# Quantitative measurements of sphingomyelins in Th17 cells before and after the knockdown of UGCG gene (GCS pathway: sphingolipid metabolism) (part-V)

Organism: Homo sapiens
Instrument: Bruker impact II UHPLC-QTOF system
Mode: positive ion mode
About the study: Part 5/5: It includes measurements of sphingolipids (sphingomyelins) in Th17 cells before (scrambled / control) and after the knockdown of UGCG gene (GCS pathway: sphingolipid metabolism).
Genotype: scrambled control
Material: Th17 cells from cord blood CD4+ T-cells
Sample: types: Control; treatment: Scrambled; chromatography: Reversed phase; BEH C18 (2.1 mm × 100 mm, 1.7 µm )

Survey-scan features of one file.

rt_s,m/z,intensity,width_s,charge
598,266.960,7.5e2,13,-
598,484.382,9.7e2,168,-
599,371.238,8.7e2,30,-
599,943.803,1.3e3,11,-
600,528.408,8.7e2,74,-
600,1009.847,9.2e2,13,-
600,988.918,8.9e2,11,-
601,332.329,2.0e3,480,-
603,327.901,8.6e2,240,-
604,1087.832,7.8e2,5,1
604,789.676,8.5e2,69,-
604,371.315,8.0e2,58,-
605,541.448,9.0e2,54,-
605,301.828,7.7e2,7,-
606,887.778,8.8e2,4,1
606,963.908,8.1e2,12,-
607,383.109,8.2e2,34,-
607,514.874,7.6e2,55,-
608,962.905,1.0e3,11,-
609,293.016,1.2e3,12,-
609,347.313,7.7e2,156,-
609,983.833,1.6e3,10,-
609,259.914,8.5e2,95,-
611,681.491,7.8e2,23,-
612,984.836,9.1e2,12,-
612,289.038,8.7e2,27,-
612,609.380,8.3e2,99,-
613,510.296,9.0e2,121,-
614,1085.875,1.5e3,6,1
614,1101.848,1.4e3,7,1
614,346.153,9.4e2,248,-
614,499.313,8.0e2,14,-
615,1080.920,9.7e2,7,1
615,214.251,1.0e3,171,-
616,289.255,8.2e2,124,-
616,803.114,7.8e2,135,-
618,936.891,2.3e3,5,1
619,957.818,3.0e3,7,1
619,885.798,8.3e2,9,-
619,736.572,8.2e2,28,-
619,708.488,7.8e2,30,-
621,637.465,9.8e2,271,-
621,326.207,8.6e2,25,-
622,228.054,1.0e3,366,-
623,268.922,8.2e2,148,-
624,620.434,1.0e3,352,-
624,470.418,7.8e2,328,-
627,971.833,9.8e2,7,1
627,458.346,9.4e2,300,-
628,442.337,8.9e2,149,-
629,854.580,8.8e2,40,-
629,498.899,7.7e2,34,-
629,325.319,1.0e3,40,-
632,337.042,9.5e2,103,-
633,424.212,9.8e2,103,-
634,333.280,7.7e2,26,-
638,1011.863,7.7e2,11,1
639,215.124,7.6e2,11,-
640,317.303,8.0e2,8,-
641,245.901,9.0e2,48,-
644,357.298,8.0e2,261,-
644,216.018,7.7e2,49,-
645,344.333,1.3e3,72,-
645,297.239,9.7e2,62,-
646,703.509,7.9e2,34,-
647,398.824,7.8e2,27,-
648,289.038,7.9e2,10,-
648,985.849,2.0e3,6,-
649,964.921,1.3e3,6,1
649,356.295,1.9e3,405,-
650,986.852,1.2e3,7,1
651,524.364,7.6e2,38,-
653,288.218,8.5e2,35,-
653,328.383,8.4e2,255,-
655,892.535,7.6e2,208,-
658,828.416,1.3e3,244,-
658,382.345,7.8e2,17,-
660,256.940,8.4e2,59,-
660,216.018,7.6e2,33,-
661,789.677,7.7e2,38,-
661,736.573,7.7e2,25,-
662,497.423,9.0e2,21,-
662,744.451,8.7e2,388,-
662,408.366,1.1e3,53,-
663,432.278,1.2e3,139,-
664,446.375,8.8e2,375,-
664,268.958,7.9e2,15,-
668,513.416,1.1e3,345,-
669,221.861,7.7e2,26,-
670,720.551,7.8e2,25,-
672,812.442,1.3e3,361,-
672,289.038,8.6e2,25,-
672,724.509,7.7e2,79,-
672,736.573,8.9e2,6,-
676,371.257,9.3e2,137,-
677,434.383,7.8e2,133,-
678,276.195,7.5e2,23,-
681,288.218,8.6e2,16,-
681,399.249,8.3e2,272,-
682,317.304,7.7e2,58,-
683,1013.878,1.4e3,6,1
685,371.236,8.5e2,5,-
685,510.295,8.0e2,123,-
686,553.368,7.6e2,179,-
687,547.401,7.8e2,125,-
691,623.452,8.6e2,115,-
692,243.286,1.1e3,423,-
693,565.853,7.5e2,40,-
694,214.893,1.8e3,312,-
696,453.194,1.0e3,206,-
696,469.390,9.0e2,419,-
696,396.825,7.7e2,27,-
698,571.427,8.7e2,56,-
699,380.335,1.2e3,55,-
700,239.148,1.2e3,135,-
700,320.823,9.6e2,58,-
701,564.356,7.8e2,81,-
702,394.350,1.6e3,399,-
703,267.966,8.8e2,190,-
703,330.104,1.4e3,341,-
704,451.220,7.9e2,8,-
705,287.022,2.8e3,489,-
706,880.428,1.1e3,330,-
706,659.479,7.8e2,71,-
707,399.324,8.3e2,71,-
709,549.415,8.7e2,222,-
709,363.308,1.3e3,280,-
709,308.050,7.8e2,81,-
710,246.875,9.8e2,79,-
711,461.878,8.2e2,94,-
712,269.964,9.7e2,9,-
713,896.402,1.7e3,361,-
716,679.477,1.4e3,60,-
716,326.206,7.6e2,30,-
717,289.038,8.6e2,24,-
718,259.914,7.8e2,91,-
719,384.104,1.5e3,366,-
719,557.346,7.5e2,18,-
723,527.432,1.1e3,81,-
724,1041.908,1.5e3,8,1
725,371.239,8.0e2,5,-
725,1020.979,8.8e2,9,1
726,413.305,8.8e2,60,-
726,293.016,8.8e2,40,-
728,329.859,7.9e2,134,-
729,852.796,7.5e2,296,1
730,289.038,7.6e2,4,-
731,800.577,7.6e2,14,-
732,244.900,7.5e2,22,-
733,541.448,8.7e2,89,-
733,323.986,7.8e2,57,-
734,388.252,1.3e3,118,-
735,736.572,8.1e2,8,-
735,337.041,7.9e2,183,-
740,387.232,8.8e2,20,-
740,615.453,8.8e2,164,-
740,451.220,7.5e2,6,-
742,371.256,9.6e2,64,-
742,514.873,8.1e2,61,-
743,288.217,8.5e2,80,-
744,672.523,9.2e2,41,-
745,590.423,2.1e3,520,-
747,270.314,1.1e3,314,-
747,596.220,8.0e2,252,-
748,508.297,1.3e3,393,-
748,333.279,9.1e2,157,-
749,475.317,9.1e2,257,-
751,571.426,8.4e2,34,-
751,368.217,7.8e2,57,-
752,614.481,2.0e3,552,-
752,611.191,9.5e2,231,-
752,587.364,7.9e2,193,-
752,736.571,7.6e2,24,-
753,345.836,1.3e3,279,-
753,611.155,8.6e2,271,-
753,623.452,7.9e2,57,-
756,216.017,7.6e2,47,-
757,308.036,8.8e2,8,-
758,331.266,2.5e3,417,-
759,344.225,9.9e2,140,-
761,266.924,8.4e2,172,-
764,273.006,1.5e3,182,-
765,283.048,8.3e2,37,-
767,451.220,8.1e2,7,-
770,352.243,8.9e2,190,-
771,399.323,8.1e2,31,-
773,301.828,7.6e2,20,-
775,289.037,7.5e2,17,-
777,476.305,1.2e3,227,-
778,499.313,7.7e2,154,-
778,498.899,8.8e2,68,-
779,308.953,8.6e2,95,-
781,433.380,1.8e3,409,-
781,609.378,7.7e2,262,-
781,289.254,7.9e2,41,-
783,332.102,9.4e2,93,-
785,431.238,7.6e2,57,-
786,371.237,8.2e2,5,-
788,483.405,9.3e2,25,-
788,565.398,7.5e2,9,-
